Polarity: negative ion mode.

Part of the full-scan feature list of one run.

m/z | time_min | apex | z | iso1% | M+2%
486.281 | 12.76 | 2.4e1 | - | - | -
180.857 | 12.76 | 1.5e1 | - | - | -
178.865 | 12.76 | 1.5e1 | - | - | -
309.171 | 12.77 | 3.5e1 | - | - | -
137.008 | 12.77 | 2.6e1 | - | - | -
122.894 | 12.77 | 7.1e0 | - | - | -
174.830 | 12.78 | 5.2e1 | - | - | -
406.271 | 12.78 | 1.9e1 | - | - | -
127.869 | 12.78 | 1.9e1 | - | - | -
316.726 | 12.78 | 1.9e1 | - | - | -
197.808 | 12.79 | 5.9e1 | - | - | -
313.175 | 12.79 | 1.1e1 | - | - | -
125.926 | 12.79 | 6.1e0 | - | - | -
100.933 | 12.79 | 2.1e1 | - | - | -
140.869 | 12.79 | 1.6e1 | - | - | -
112.989 | 12.79 | 9.1e0 | - | - | -
115.918 | 12.80 | 4.4e1 | - | - | -
125.875 | 12.80 | 2.6e1 | - | - | -
208.824 | 12.81 | 6.1e0 | - | - | -
277.180 | 12.81 | 5.7e0 | - | - | -
279.159 | 12.82 | 2.0e1 | - | - | -
118.902 | 12.82 | 8.1e0 | - | - | -
117.926 | 12.83 | 1.6e1 | - | - | -
163.838 | 12.83 | 5.5e0 | - | - | -
174.828 | 12.84 | 5.4e1 | - | - | -
180.861 | 12.84 | 2.1e1 | - | - | -
176.823 | 12.84 | 1.4e1 | - | - | -
164.835 | 12.85 | 2.2e1 | - | - | -
104.910 | 12.85 | 8.0e0 | - | - | -
176.830 | 12.85 | 2.1e1 | - | - | -
118.996 | 12.85 | 7.1e0 | - | - | -
195.813 | 12.86 | 5.1e1 | - | - | -
199.809 | 12.86 | 3.0e1 | - | - | -
140.866 | 12.86 | 1.8e1 | - | - | -
137.011 | 12.87 | 2.6e1 | - | - | -
112.985 | 12.87 | 1.1e1 | - | - | -
141.866 | 12.87 | 9.1e0 | - | - | -
138.874 | 12.88 | 3.1e1 | - | - | -
486.286 | 12.89 | 3.3e1 | - | - | -
103.914 | 12.89 | 9.1e0 | - | - | -
201.809 | 12.89 | 8.1e0 | - | - | -
162.839 | 12.90 | 5.4e1 | - | - | -
195.810 | 12.90 | 5.4e1 | - | - | -
199.804 | 12.90 | 3.0e1 | - | - | -
100.930 | 12.90 | 2.4e1 | - | - | -
171.830 | 12.90 | 9.1e0 | - | - | -
162.981 | 12.90 | 7.1e0 | - | - | -
310.171 | 12.91 | 7.1e0 | - | - | -
311.169 | 12.93 | 4.9e1 | - | - | -
316.727 | 12.93 | 1.9e1 | - | - | -
171.837 | 12.93 | 1.1e1 | - | - | -
437.340 | 12.93 | 1.0e1 | - | - | -
125.874 | 12.96 | 2.0e1 | - | - | -
125.907 | 12.96 | 7.1e0 | - | - | -
128.879 | 12.96 | 6.1e0 | - | - | -
137.007 | 12.96 | 2.5e1 | - | - | -
572.423 | 12.96 | 2.4e1 | - | - | -
164.839 | 12.96 | 2.1e1 | - | - | -
324.765 | 12.96 | 9.1e0 | - | - | -
103.918 | 12.97 | 8.1e0 | - | - | -
110.942 | 12.98 | 6.1e0 | - | - | -
316.737 | 13.00 | 1.7e1 | - | - | -
140.866 | 13.01 | 1.8e1 | - | - | -
182.862 | 13.01 | 1.3e1 | - | - | -
683.506 | 13.02 | 2.8e1 | - | - | -
180.862 | 13.02 | 1.9e1 | - | - | -
163.869 | 13.02 | 9.1e0 | - | - | -
138.871 | 13.03 | 4.0e1 | - | - | -
309.177 | 13.03 | 3.8e1 | - | - | -
321.215 | 13.03 | 2.2e1 | - | - | -
102.914 | 13.03 | 9.4e0 | - | - | -
713.202 | 13.04 | 9.1e0 | - | - | -
572.424 | 13.05 | 2.7e1 | - | - | -
300.260 | 13.05 | 1.2e1 | - | - | -
125.875 | 13.06 | 2.0e1 | - | - | -
117.926 | 13.06 | 1.8e1 | - | - | -
353.207 | 13.06 | 1.2e1 | - | - | -
264.165 | 13.06 | 2.1e1 | - | - | -
159.871 | 13.06 | 1.4e1 | - | - | -
326.191 | 13.06 | 8.1e0 | - | - | -
325.184 | 13.07 | 1.7e1 | - | - | -
126.878 | 13.07 | 1.1e1 | - | - | -
300.267 | 13.08 | 1.0e1 | - | - | -
163.862 | 13.09 | 1.6e1 | - | - | -
102.949 | 13.09 | 1.3e1 | - | - | -
176.830 | 13.10 | 2.2e1 | - | - | -
293.177 | 13.10 | 1.9e1 | - | - | -
127.904 | 13.12 | 6.7e0 | - | - | -
195.808 | 13.12 | 5.1e1 | - | - | -
324.751 | 13.12 | 1.8e1 | - | - | -
500.915 | 13.12 | 1.2e1 | - | - | -
487.286 | 13.12 | 8.1e0 | - | - | -
667.512 | 13.14 | 7.1e0 | - | - | -
311.170 | 13.15 | 3.7e1 | - | - | -
138.868 | 13.15 | 3.4e1 | - | - | -
406.264 | 13.15 | 2.1e1 | - | - | -
407.260 | 13.15 | 1.7e1 | - | - | -
339.202 | 13.15 | 1.4e1 | - | - | -
174.831 | 13.16 | 6.1e1 | - | - | -
573.430 | 13.16 | 1.9e1 | - | - | -
